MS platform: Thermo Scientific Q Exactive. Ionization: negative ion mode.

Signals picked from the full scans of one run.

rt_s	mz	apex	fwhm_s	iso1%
543	124.984	2.1e5	22	-
543	72.009	1.0e5	2	-
544	130.134	2.9e5	2	-
544	101.024	3.8e5	2	-
544	222.030	1.7e5	23	12
544	204.064	1.5e5	24	-
544	220.107	9.2e4	7	-
544	260.059	3.0e5	29	9
544	351.132	2.2e5	15	23
544	247.078	1.3e5	26	-
544	329.150	1.1e5	15	-
545	148.048	2.8e5	23	-
545	306.083	1.3e5	23	-
545	118.066	1.0e5	26	-
545	286.067	8.4e4	26	-
545	140.963	1.2e5	7	-
546	166.075	2.6e5	25	-
546	119.035	2.4e5	5	-
546	119.050	1.2e5	25	-
546	218.207	8.0e4	7	-
546	117.019	2.2e5	56	-
546	262.048	8.9e4	23	-
547	130.133	4.1e5	2	10
547	119.035	2.5e5	2	-
547	437.213	8.5e4	8	-
547	130.039	6.2e5	2	-
547	165.007	8.6e4	6	-
547	141.069	8.2e4	2	-
547	233.056	8.2e4	10	-
547	218.000	8.1e4	9	-
547	72.009	9.6e4	4	-
548	101.024	3.8e5	5	-
548	152.996	8.8e4	8	-
548	130.040	6.7e5	3	-
548	140.964	1.1e5	1	-
548	260.023	1.1e5	8	-
548	191.019	8.6e4	33	-
549	119.035	2.9e5	3	-
549	83.025	3.4e5	8	-
549	141.070	1.2e5	3	-
550	137.035	6.2e5	8	7
550	85.999	5.2e5	129	-
550	93.046	3.5e5	8	9
550	271.047	1.7e5	14	-
550	249.049	1.9e5	27	-
550	140.963	1.2e5	3	-
552	130.132	2.5e5	2	-
552	317.148	1.7e5	20	-
552	119.035	2.6e5	3	-
552	537.664	7.8e4	11	55
552	130.051	3.8e5	6	-
553	302.106	2.2e5	20	-
553	92.034	2.0e5	6	-
554	164.139	5.8e5	8	-
554	332.144	1.0e5	8	-
554	130.038	3.7e5	4	-
554	215.103	1.5e5	8	-
554	141.070	1.2e5	7	-
554	74.024	1.5e5	15	-
554	208.934	1.3e5	26	-
555	144.045	1.3e5	60	-
556	116.035	5.9e5	9	-
557	164.003	3.9e5	6	-
557	135.971	2.0e5	42	-
557	123.902	8.3e4	49	-
557	83.025	3.6e5	8	-
557	278.000	2.0e5	16	-
557	141.070	1.3e5	4	-
557	325.088	8.0e4	36	-
558	92.034	2.2e5	20	-
558	143.021	9.1e4	95	-
559	131.139	8.3e4	5	-
559	164.139	3.7e5	1	10
559	164.006	3.3e5	3	-
559	87.009	1.4e5	18	-
559	217.003	3.0e5	34	-
559	235.953	2.7e5	24	-
559	419.667	1.3e5	7	-
559	175.018	1.2e5	9	-
560	224.165	3.5e5	13	-
560	173.004	1.2e5	22	-
560	232.068	3.5e5	31	-
560	172.957	2.7e5	30	-
560	154.947	1.6e5	27	-
560	83.025	3.9e5	2	-
560	119.035	2.7e5	9	-
560	77.015	1.0e5	4	-
560	340.113	8.5e4	7	-
561	223.019	1.0e5	76	-
561	525.664	9.6e4	14	-
561	196.994	1.6e5	20	-
561	87.009	1.5e5	12	-
561	141.069	1.2e5	3	-
561	87.020	9.6e4	15	-
562	140.962	1.2e5	9	-
562	143.991	1.0e5	26	-
562	215.064	1.5e5	9	-
562	188.046	1.2e5	11	-
562	336.148	8.7e4	5	-
562	524.656	8.6e4	7	-
562	250.111	4.2e5	7	-
562	200.023	2.1e5	19	-
562	300.167	1.2e5	7	-
562	196.024	1.1e5	20	-
562	92.975	8.2e4	43	-
563	142.020	4.2e5	119	-
563	102.019	2.1e5	8	-
563	88.004	1.5e5	4	-
563	286.088	8.3e4	6	-
563	119.035	2.5e5	1	-
563	260.083	2.3e5	25	-
563	199.055	3.7e5	15	-
563	145.025	1.6e5	6	-
563	190.036	1.3e5	14	-
564	272.099	2.7e5	16	-
564	106.041	9.0e4	4	-
564	77.015	1.6e5	9	-
565	88.004	1.8e5	6	-
565	274.111	1.3e5	6	-
565	203.103	9.9e4	5	-
565	322.068	3.3e5	8	-
565	158.020	3.0e5	6	-
565	344.098	1.8e5	6	-
565	224.067	9.7e4	9	-
565	350.118	9.0e4	5	-
566	116.928	4.2e5	2	-
566	173.081	2.7e5	6	-
566	317.048	2.3e5	6	-
566	206.049	1.5e5	5	-
566	197.064	1.4e5	8	-
566	259.119	1.2e5	6	-
566	286.141	8.7e4	6	-
566	194.057	7.9e4	5	-
566	147.045	6.1e5	2	-
566	313.086	8.5e4	5	-
566	215.067	1.4e5	5	-
566	454.197	9.6e4	4	-
566	113.024	8.1e4	48	-
567	173.056	4.3e5	7	-
567	196.072	4.2e5	6	11
567	261.028	3.6e5	6	-
567	298.160	3.0e5	6	-
567	279.094	2.9e5	6	-
567	287.034	2.4e5	6	-
567	132.030	1.7e5	4	-
567	181.029	1.4e5	5	-
567	201.113	1.3e5	6	-
567	203.067	1.2e5	6	-
567	575.142	9.9e4	3	-
567	230.114	8.6e4	5	-
567	127.051	8.5e4	6	-
567	211.061	8.1e4	4	-
567	144.030	5.4e5	11	-
567	306.040	3.3e5	6	29
567	221.066	2.7e5	6	-
567	126.019	2.2e5	11	-
567	309.109	2.1e5	6	-
567	99.045	1.7e5	6	-
567	139.051	1.1e5	5	-
567	259.057	1.1e5	6	-
567	238.089	1.1e5	5	-
567	148.007	8.9e4	5	-
567	159.066	8.0e4	9	-
567	99.006	2.0e5	15	-
567	319.094	1.6e5	6	-
567	188.075	1.5e5	6	-
567	333.043	1.4e5	5	-
567	105.019	1.4e5	8	-
567	114.019	9.3e4	18	-
567	436.968	8.7e4	4	-
568	350.109	5.1e5	13	-
568	173.093	2.9e5	6	-
568	230.103	2.8e5	5	-
568	250.067	1.6e5	5	-
568	294.094	1.6e5	6	-
568	232.101	1.6e5	5	-
568	227.086	1.6e5	6	-
568	96.960	1.4e5	8	-
568	497.171	1.4e5	5	-
568	265.032	1.2e5	5	-
568	155.046	1.0e5	4	-
568	475.189	1.0e5	5	-
568	197.082	9.1e4	5	-
568	187.097	7.4e5	6	13
568	339.049	1.3e5	6	-
568	242.043	1.2e5	5	-
568	101.061	3.1e5	32	-
568	171.066	1.9e5	12	-
568	158.939	1.8e5	9	-
568	108.029	1.3e5	11	-
568	142.014	8.7e4	10	-
569	259.073	2.3e5	7	-
569	103.003	1.1e5	37	-
569	201.965	1.2e5	7	-
569	357.109	7.0e5	14	20
569	237.210	9.1e4	3	-
569	167.021	4.2e5	7	-
569	164.139	1.5e5	9	-
569	236.052	1.0e5	4	-
570	156.030	2.7e5	5	-
